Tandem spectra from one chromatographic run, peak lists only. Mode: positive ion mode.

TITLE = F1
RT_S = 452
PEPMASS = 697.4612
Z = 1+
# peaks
1) 697.459[999]
2) 201.038[5]

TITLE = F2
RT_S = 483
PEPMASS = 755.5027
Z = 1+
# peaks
1) 755.500[999]
2) 454.532[7]
3) 714.443[6]
4) 104.927[6]
5) 472.932[6]
6) 278.938[6]
7) 244.924[6]
8) 202.894[6]
9) 642.588[6]
10) 175.189[6]

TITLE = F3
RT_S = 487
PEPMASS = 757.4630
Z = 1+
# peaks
1) 757.462[999]
2) 697.440[563]
3) 739.455[232]
4) 679.428[188]
5) 661.411[59]
6) 161.097[50]
7) 727.131[49]
8) 563.837[47]
9) 721.454[33]
10) 721.342[32]

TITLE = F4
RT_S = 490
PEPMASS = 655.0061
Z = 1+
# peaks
1) 527.281[999]
2) 291.169[155]
3) 529.252[78]
4) 362.158[70]
5) 455.217[58]
6) 180.134[57]
7) 530.244[56]
8) 161.095[52]
9) 185.025[51]
10) 121.065[48]

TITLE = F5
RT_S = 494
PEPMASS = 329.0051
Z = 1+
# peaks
1) 98.984[999]
2) 174.992[180]
3) 176.989[84]
4) 116.994[75]

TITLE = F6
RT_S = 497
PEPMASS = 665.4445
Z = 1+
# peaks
1) 665.444[999]
2) 184.072[8]
3) 472.334[6]

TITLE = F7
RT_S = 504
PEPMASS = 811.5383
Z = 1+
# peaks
1) 811.536[999]
2) 811.723[29]

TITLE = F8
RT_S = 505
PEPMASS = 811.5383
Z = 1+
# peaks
1) 811.536[999]

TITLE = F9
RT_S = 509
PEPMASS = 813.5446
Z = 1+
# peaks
1) 813.543[999]
2) 691.165[8]
3) 555.253[7]
4) 567.004[7]
5) 133.112[7]
6) 244.204[6]
7) 123.952[6]
8) 165.839[6]
9) 682.312[6]
10) 559.254[6]

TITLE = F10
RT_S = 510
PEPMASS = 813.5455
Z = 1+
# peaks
1) 813.543[999]
2) 206.483[14]
3) 252.328[12]
4) 735.108[12]

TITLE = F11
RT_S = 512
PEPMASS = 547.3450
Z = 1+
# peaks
1) 547.343[999]
2) 547.249[103]

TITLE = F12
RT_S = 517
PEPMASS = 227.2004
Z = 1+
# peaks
1) 227.085[999]
2) 226.078[255]
3) 227.201[242]
4) 227.106[76]
5) 227.177[64]
6) 227.142[63]

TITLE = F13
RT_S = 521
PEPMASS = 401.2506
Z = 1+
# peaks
1) 401.250[999]
2) 341.177[44]
3) 369.165[43]
4) 341.202[43]
5) 369.205[40]
6) 383.185[36]
7) 309.146[31]
8) 323.162[30]
9) 327.121[28]
10) 135.079[26]

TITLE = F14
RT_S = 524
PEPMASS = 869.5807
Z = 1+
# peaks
1) 869.577[999]

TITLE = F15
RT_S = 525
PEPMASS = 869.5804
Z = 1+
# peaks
1) 869.578[999]
2) 869.787[30]

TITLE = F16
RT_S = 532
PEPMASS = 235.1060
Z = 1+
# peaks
1) 235.106[999]
2) 151.039[547]
3) 111.053[222]
4) 152.042[26]

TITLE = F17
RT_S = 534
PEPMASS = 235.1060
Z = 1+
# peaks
1) 235.106[999]
2) 151.039[469]
3) 111.053[173]

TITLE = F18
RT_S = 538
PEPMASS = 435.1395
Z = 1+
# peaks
1) 412.123[999]
2) 430.134[567]
3) 407.117[436]
4) 435.136[143]
5) 389.106[131]
6) 394.111[127]

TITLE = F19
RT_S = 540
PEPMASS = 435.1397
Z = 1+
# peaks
1) 412.123[999]
2) 430.134[570]
3) 407.118[534]
4) 389.107[182]
5) 394.111[115]
6) 112.112[50]

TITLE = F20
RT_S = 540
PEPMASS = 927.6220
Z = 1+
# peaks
1) 927.619[999]
2) 309.734[12]
3) 689.614[7]
4) 125.076[7]
5) 226.249[6]
6) 901.684[6]
7) 232.187[6]
8) 634.266[6]
9) 60.046[6]
10) 86.048[6]

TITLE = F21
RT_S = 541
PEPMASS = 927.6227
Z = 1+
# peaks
1) 927.620[999]

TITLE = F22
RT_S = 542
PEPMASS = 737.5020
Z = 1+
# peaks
1) 737.500[999]
2) 184.073[6]

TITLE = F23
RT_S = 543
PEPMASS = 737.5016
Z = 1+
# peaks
1) 737.500[999]

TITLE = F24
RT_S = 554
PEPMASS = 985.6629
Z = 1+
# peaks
1) 985.660[999]
2) 623.992[11]
3) 130.891[11]
4) 390.379[10]
5) 261.023[10]
6) 834.928[10]
7) 553.731[10]
8) 210.780[9]
9) 213.997[9]
10) 230.868[9]

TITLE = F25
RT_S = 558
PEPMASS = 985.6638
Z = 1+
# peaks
1) 985.661[999]
2) 332.328[13]
3) 136.040[10]
4) 192.995[6]
5) 148.979[6]
6) 578.246[6]
7) 149.187[6]
8) 728.927[6]
9) 327.311[6]
10) 82.922[6]

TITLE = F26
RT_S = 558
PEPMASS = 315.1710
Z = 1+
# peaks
1) 315.171[999]
2) 170.085[672]
3) 154.108[355]
4) 153.102[33]
5) 186.165[31]
6) 171.089[29]
7) 114.961[28]

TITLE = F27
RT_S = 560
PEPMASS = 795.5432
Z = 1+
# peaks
1) 795.541[999]
2) 104.106[7]

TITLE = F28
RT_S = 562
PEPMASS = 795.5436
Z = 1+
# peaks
1) 795.541[999]

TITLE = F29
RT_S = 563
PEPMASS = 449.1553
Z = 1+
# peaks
1) 426.138[999]
2) 421.133[702]
3) 444.149[672]
4) 403.122[224]
5) 408.127[117]
6) 449.151[90]
7) 383.097[62]

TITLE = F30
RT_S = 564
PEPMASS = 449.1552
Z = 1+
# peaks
1) 426.138[999]
2) 421.133[731]
3) 444.149[680]
4) 403.122[238]
5) 408.126[111]
6) 449.155[85]
7) 383.096[52]

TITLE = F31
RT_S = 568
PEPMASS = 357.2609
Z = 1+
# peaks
1) 357.260[999]
2) 325.181[6]

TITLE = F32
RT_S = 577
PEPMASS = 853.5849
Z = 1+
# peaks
1) 853.583[999]
2) 853.787[33]

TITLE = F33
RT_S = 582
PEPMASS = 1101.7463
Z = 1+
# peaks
1) 1101.744[999]
2) 75.925[24]
3) 142.942[23]
4) 507.751[22]
5) 479.124[20]
6) 67.100[20]
7) 206.134[20]
8) 391.705[20]
9) 97.134[20]
10) 62.896[19]

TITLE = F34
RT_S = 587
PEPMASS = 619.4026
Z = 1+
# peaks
1) 619.404[999]
2) 184.074[29]
3) 583.254[26]
4) 177.091[22]
5) 90.889[20]
6) 125.000[15]
7) 161.096[15]
8) 149.097[15]
9) 402.759[14]
10) 143.996[14]

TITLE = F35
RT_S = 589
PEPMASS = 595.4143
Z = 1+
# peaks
1) 221.154[999]
2) 551.537[832]
3) 449.389[803]
4) 462.987[795]
5) 176.956[773]
6) 60.892[762]
7) 144.896[760]
8) 63.045[692]

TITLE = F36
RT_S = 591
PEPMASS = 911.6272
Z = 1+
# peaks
1) 911.625[999]
2) 911.776[41]
3) 911.849[36]

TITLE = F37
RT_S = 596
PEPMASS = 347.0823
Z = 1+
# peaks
1) 347.081[999]
2) 315.194[39]
3) 303.992[22]
4) 331.987[19]
5) 133.101[19]
6) 335.998[19]
7) 329.246[19]
8) 95.085[17]
9) 255.173[17]
10) 171.116[17]

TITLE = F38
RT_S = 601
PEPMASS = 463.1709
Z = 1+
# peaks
1) 435.148[999]
2) 440.153[755]
3) 458.164[624]
4) 417.138[235]
5) 397.112[111]
6) 463.174[98]
7) 422.142[94]

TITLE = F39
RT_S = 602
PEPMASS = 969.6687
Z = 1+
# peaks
1) 969.665[999]
2) 184.072[13]
3) 907.052[11]
4) 707.739[10]
5) 408.153[10]
6) 121.007[10]
7) 953.613[9]
8) 136.974[9]
9) 371.162[9]
10) 464.953[9]

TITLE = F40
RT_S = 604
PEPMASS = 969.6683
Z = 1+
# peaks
1) 969.665[999]
2) 426.350[10]
3) 586.187[9]
4) 448.387[9]
5) 642.861[8]
6) 550.757[8]
7) 233.900[8]
8) 701.322[8]
9) 567.614[8]

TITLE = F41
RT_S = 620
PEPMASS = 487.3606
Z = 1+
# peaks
1) 487.360[999]
2) 367.281[5]

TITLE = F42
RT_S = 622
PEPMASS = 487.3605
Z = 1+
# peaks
1) 487.359[999]
2) 487.229[121]

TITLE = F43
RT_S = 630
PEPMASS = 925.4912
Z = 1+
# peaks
1) 651.297[999]
2) 925.487[725]
3) 405.136[330]
4) 489.244[324]
5) 677.313[271]
6) 347.093[245]
7) 515.260[131]
8) 763.438[99]
9) 652.287[97]
10) 305.209[86]

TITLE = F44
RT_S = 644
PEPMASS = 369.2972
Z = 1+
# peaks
1) 369.297[999]
2) 368.425[528]
3) 369.427[152]
4) 369.115[24]

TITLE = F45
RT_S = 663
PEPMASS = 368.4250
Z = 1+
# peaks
1) 368.424[999]
2) 368.113[112]
3) 368.060[37]

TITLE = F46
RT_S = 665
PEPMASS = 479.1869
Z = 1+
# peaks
1) 474.180[999]
2) 274.122[485]
3) 451.165[356]
4) 456.170[347]
5) 260.106[269]
6) 275.130[263]
7) 261.114[240]
8) 191.036[193]
9) 316.169[182]
10) 288.138[143]

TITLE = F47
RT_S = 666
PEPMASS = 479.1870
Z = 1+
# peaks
1) 274.122[999]
2) 474.181[971]
3) 260.107[560]
4) 191.036[472]
5) 451.165[440]
6) 261.114[420]
7) 275.130[417]
8) 316.169[377]
9) 288.138[370]
10) 456.170[331]

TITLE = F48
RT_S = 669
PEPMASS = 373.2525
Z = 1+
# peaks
1) 373.251[999]
2) 357.221[55]

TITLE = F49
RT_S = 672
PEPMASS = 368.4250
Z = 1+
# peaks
1) 368.424[999]
2) 368.111[95]
3) 368.062[17]

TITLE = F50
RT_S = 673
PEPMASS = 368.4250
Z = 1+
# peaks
1) 368.424[999]
2) 368.112[98]

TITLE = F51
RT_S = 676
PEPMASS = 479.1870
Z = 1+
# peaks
1) 474.180[999]
2) 451.164[634]
3) 260.106[583]
4) 274.122[548]
5) 456.170[371]
6) 261.114[301]
7) 316.169[252]
8) 246.091[247]
9) 275.130[185]
10) 191.036[158]

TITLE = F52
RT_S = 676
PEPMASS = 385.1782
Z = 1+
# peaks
1) 385.180[999]
2) 367.335[13]

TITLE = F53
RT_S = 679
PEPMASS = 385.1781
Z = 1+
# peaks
1) 385.180[999]
2) 385.136[275]
3) 385.290[110]
4) 384.136[70]
5) 384.327[12]
6) 384.001[9]

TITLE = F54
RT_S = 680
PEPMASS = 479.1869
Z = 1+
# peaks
1) 474.180[999]
2) 451.164[719]
3) 260.106[617]
4) 274.122[540]
5) 246.091[392]
6) 456.170[341]
7) 261.114[278]
8) 316.169[274]
9) 275.130[188]
10) 395.117[188]

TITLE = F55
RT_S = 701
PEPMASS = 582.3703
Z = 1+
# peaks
1) 537.309[999]
2) 467.232[677]
3) 397.151[198]
4) 422.334[153]
5) 401.341[152]
6) 220.192[146]
7) 403.829[144]
8) 125.878[139]
9) 579.040[139]
10) 217.034[134]

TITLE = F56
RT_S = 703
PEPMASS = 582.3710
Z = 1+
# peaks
1) 537.311[999]
2) 467.233[594]
3) 282.278[186]
4) 397.155[180]
5) 283.282[119]
6) 343.331[84]
7) 344.337[67]
8) 326.328[55]

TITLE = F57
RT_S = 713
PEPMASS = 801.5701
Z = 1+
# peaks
1) 801.568[999]
2) 385.180[8]
3) 224.784[6]

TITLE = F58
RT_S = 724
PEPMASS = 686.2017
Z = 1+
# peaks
1) 361.025[999]
2) 359.028[798]
3) 360.028[512]
4) 239.094[480]
5) 91.057[432]
6) 167.055[351]
7) 357.067[328]
8) 225.043[302]
9) 355.069[268]
10) 299.061[212]

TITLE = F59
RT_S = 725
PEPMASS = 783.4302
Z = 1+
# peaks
1) 555.220[999]
2) 783.427[469]
3) 556.223[237]
4) 270.985[110]
5) 273.180[90]
6) 329.027[51]

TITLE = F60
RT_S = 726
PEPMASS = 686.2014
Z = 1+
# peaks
1) 361.025[999]
2) 359.027[921]
3) 360.028[495]
4) 239.095[426]
5) 91.057[386]
6) 167.055[325]
7) 355.069[317]
8) 225.042[287]
9) 299.061[280]
10) 357.067[247]

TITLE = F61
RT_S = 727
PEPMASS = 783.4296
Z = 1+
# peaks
1) 555.219[999]
2) 783.427[474]
3) 556.222[233]
4) 270.985[117]
5) 273.179[90]
6) 329.027[50]

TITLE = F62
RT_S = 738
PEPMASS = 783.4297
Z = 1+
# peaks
1) 555.219[999]
2) 783.426[472]
3) 556.222[220]
4) 270.985[112]
5) 273.179[93]
6) 329.027[61]

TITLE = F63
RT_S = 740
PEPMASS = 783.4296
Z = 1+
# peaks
1) 555.219[999]
2) 783.426[354]
3) 556.222[204]
4) 270.985[119]
5) 273.179[92]
6) 329.027[57]

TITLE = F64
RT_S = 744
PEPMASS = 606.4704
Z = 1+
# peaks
1) 606.474[999]
2) 348.250[490]
3) 334.237[249]
4) 352.250[95]
5) 460.775[27]
6) 385.175[22]

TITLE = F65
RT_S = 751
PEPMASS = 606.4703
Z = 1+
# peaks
1) 606.472[999]
2) 348.250[597]
3) 334.237[125]
4) 352.251[24]

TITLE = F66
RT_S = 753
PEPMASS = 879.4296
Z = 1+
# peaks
1) 603.219[999]
2) 879.428[418]
3) 321.179[208]
4) 270.985[154]
5) 329.027[117]
6) 577.202[106]
7) 629.227[54]

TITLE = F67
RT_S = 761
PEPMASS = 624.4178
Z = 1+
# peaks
1) 453.217[999]
2) 579.357[658]
3) 327.077[580]
4) 283.262[46]
5) 71.085[45]
6) 311.292[41]

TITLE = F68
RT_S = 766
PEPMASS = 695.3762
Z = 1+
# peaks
1) 659.398[999]
2) 657.401[392]
3) 311.294[130]
4) 309.276[128]
5) 645.373[122]
6) 227.200[119]
7) 312.296[111]
8) 228.203[93]
9) 643.369[70]
10) 616.576[67]

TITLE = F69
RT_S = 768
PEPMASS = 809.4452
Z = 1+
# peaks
1) 555.219[999]
2) 809.443[792]
3) 581.235[726]
4) 270.984[145]
5) 299.197[100]
6) 329.026[100]
7) 273.180[90]
8) 228.033[48]

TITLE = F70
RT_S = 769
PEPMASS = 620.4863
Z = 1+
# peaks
1) 620.488[999]
2) 362.265[367]
3) 348.250[208]
4) 562.443[87]
5) 334.232[66]
6) 552.038[21]
7) 137.173[20]
8) 308.917[20]
9) 366.915[20]
10) 156.161[19]

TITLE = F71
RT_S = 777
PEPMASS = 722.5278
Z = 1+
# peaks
1) 537.311[999]
2) 607.388[233]
3) 467.233[212]

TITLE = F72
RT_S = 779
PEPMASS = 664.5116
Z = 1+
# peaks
1) 664.515[999]
2) 311.293[489]
3) 378.260[414]
4) 309.278[402]
5) 392.276[345]
6) 283.262[120]
7) 496.267[106]
8) 385.179[55]
9) 552.329[47]
10) 281.248[37]

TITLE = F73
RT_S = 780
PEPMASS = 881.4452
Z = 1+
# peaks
1) 603.218[999]
2) 605.234[741]
3) 881.442[541]
4) 270.985[326]
5) 604.221[244]
6) 329.026[201]
7) 606.237[191]
8) 323.195[183]
9) 321.179[154]
10) 288.995[60]

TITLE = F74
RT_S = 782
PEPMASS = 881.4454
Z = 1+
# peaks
1) 603.219[999]
2) 605.234[713]
3) 881.442[528]
4) 270.985[329]
5) 604.222[292]
6) 606.237[201]
7) 323.194[196]
8) 329.026[190]
9) 321.178[169]
10) 288.995[57]

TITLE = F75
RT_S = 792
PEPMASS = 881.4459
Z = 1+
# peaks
1) 603.219[999]
2) 881.442[688]
3) 605.235[650]
4) 270.985[265]
5) 321.178[188]
6) 323.194[173]
7) 329.026[163]
8) 288.995[60]
9) 579.214[53]

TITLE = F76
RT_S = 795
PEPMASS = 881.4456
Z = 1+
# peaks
1) 603.220[999]
2) 605.234[747]
3) 881.443[678]
4) 270.985[266]
5) 329.026[208]
6) 321.180[148]
7) 323.195[148]
8) 579.213[71]
9) 288.995[43]
10) 877.438[40]

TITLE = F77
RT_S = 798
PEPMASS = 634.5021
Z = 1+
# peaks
1) 634.505[999]
2) 362.266[468]
3) 348.250[206]
4) 283.263[78]
5) 307.263[44]
6) 618.362[27]
7) 91.959[22]
8) 152.026[21]
9) 247.019[21]
10) 567.450[21]

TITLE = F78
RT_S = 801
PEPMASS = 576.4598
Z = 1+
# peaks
1) 576.462[999]
2) 334.238[299]
3) 348.250[152]
4) 352.249[57]
5) 124.006[25]

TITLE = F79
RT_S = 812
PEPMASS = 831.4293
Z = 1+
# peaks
1) 555.219[999]
2) 831.427[609]
3) 603.219[575]
4) 270.985[204]
5) 556.222[168]
6) 329.027[133]
7) 604.222[122]
8) 321.179[113]
9) 273.180[98]
10) 288.995[47]

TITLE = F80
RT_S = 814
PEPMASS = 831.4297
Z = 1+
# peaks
1) 555.219[999]
2) 831.427[662]
3) 603.219[595]
4) 556.222[220]
5) 270.985[209]
6) 604.223[157]
7) 321.179[115]
8) 329.027[107]
9) 273.180[99]
10) 355.070[53]

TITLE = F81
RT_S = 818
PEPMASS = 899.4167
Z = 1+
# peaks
1) 831.428[999]
2) 555.219[638]
3) 603.220[391]
4) 270.986[129]
5) 345.023[98]
6) 273.181[72]
7) 321.181[71]
8) 485.719[44]
9) 713.193[43]
10) 495.990[41]

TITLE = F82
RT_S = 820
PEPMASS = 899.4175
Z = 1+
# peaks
1) 831.426[999]
2) 555.220[642]
3) 603.218[437]
4) 270.984[148]
5) 345.022[72]
6) 603.890[51]

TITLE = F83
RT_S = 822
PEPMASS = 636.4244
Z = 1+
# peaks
1) 636.422[999]
2) 283.262[212]
3) 309.278[169]
4) 438.223[46]
5) 396.215[42]
6) 420.214[18]
7) 495.436[14]
8) 281.247[12]
9) 311.294[12]
10) 84.898[9]

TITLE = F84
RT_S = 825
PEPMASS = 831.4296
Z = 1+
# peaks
1) 555.219[999]
2) 603.219[595]
3) 831.427[499]
4) 556.223[410]
5) 604.223[314]
6) 270.985[281]
7) 329.027[166]
8) 321.179[126]
9) 273.179[104]
10) 288.996[46]

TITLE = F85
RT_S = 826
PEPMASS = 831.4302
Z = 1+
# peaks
1) 555.220[999]
2) 831.427[646]
3) 603.219[612]
4) 556.223[307]
5) 355.069[269]
6) 604.223[246]
7) 299.061[234]
8) 270.985[218]
9) 239.095[185]
10) 359.027[113]

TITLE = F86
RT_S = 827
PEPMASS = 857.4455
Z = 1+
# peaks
1) 555.220[999]
2) 857.443[478]
3) 629.235[216]
4) 270.986[154]
5) 347.194[106]
6) 329.026[84]
7) 581.234[49]

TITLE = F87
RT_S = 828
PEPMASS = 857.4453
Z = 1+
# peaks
1) 555.219[999]
2) 857.443[469]
3) 629.235[241]
4) 270.985[126]
5) 347.195[103]
6) 556.223[92]
7) 329.027[70]

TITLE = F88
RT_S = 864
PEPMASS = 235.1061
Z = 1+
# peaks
1) 235.106[999]
2) 151.039[485]
3) 111.053[139]
4) 217.122[38]
5) 131.974[30]
6) 175.076[28]
7) 193.123[23]
8) 175.112[22]
9) 207.101[21]
10) 211.928[20]

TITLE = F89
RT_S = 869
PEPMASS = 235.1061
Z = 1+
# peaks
1) 235.105[999]
2) 151.039[491]
3) 111.053[168]
4) 217.121[32]
5) 211.927[30]
6) 113.963[27]
7) 189.090[25]
8) 189.127[24]
9) 175.074[23]
10) 175.111[23]

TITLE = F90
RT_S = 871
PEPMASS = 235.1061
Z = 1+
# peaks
1) 235.106[999]
2) 151.039[498]
3) 111.053[164]
4) 217.121[38]
5) 217.085[25]
6) 175.075[25]
7) 207.101[25]
8) 175.112[24]
9) 189.127[23]
10) 161.132[20]

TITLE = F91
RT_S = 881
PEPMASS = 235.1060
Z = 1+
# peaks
1) 235.106[999]
2) 151.039[514]
3) 111.053[183]
4) 175.076[33]
5) 217.121[32]
6) 189.127[28]
7) 189.090[22]
8) 179.107[22]

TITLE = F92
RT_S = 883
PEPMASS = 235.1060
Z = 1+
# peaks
1) 235.106[999]
2) 151.039[462]
3) 111.053[162]
4) 175.075[33]
5) 175.111[31]
6) 211.928[25]
7) 217.122[25]
8) 189.127[23]
9) 207.101[19]
10) 161.096[19]

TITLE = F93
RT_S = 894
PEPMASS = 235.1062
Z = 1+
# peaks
1) 235.105[999]
2) 151.039[482]
3) 111.053[172]
4) 175.076[34]
5) 189.127[32]
6) 217.122[28]
7) 175.111[28]
8) 179.107[22]
9) 217.086[20]

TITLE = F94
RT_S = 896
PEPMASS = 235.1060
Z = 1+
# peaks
1) 235.105[999]
2) 151.039[518]
3) 111.053[157]
4) 217.121[41]
5) 175.075[33]
6) 175.111[30]
7) 207.054[23]

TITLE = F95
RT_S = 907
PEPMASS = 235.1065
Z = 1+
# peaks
1) 235.106[999]
2) 151.039[523]
3) 111.053[181]
4) 179.107[38]
5) 193.122[35]
6) 217.122[34]
7) 189.090[31]
8) 175.074[31]
9) 161.096[30]
10) 207.137[30]

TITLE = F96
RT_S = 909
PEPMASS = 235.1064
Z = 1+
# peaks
1) 235.105[999]
2) 151.039[523]
3) 111.053[190]
4) 179.107[57]
5) 217.122[47]
6) 175.075[45]
7) 193.121[42]
8) 217.085[42]
9) 175.111[23]
10) 189.090[23]

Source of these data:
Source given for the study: environmental samples
Instrument: LTQ Orbitrap Elite
Study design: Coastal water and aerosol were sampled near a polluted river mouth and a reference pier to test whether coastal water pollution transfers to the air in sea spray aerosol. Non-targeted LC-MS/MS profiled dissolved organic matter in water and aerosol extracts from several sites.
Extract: PPL solid-phase extraction
Method: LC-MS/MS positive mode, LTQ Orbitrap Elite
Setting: surf zone
Latitude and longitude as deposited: 32.54 N, 117.13 W
Material: seawater or river water
Site: Border Field
Project: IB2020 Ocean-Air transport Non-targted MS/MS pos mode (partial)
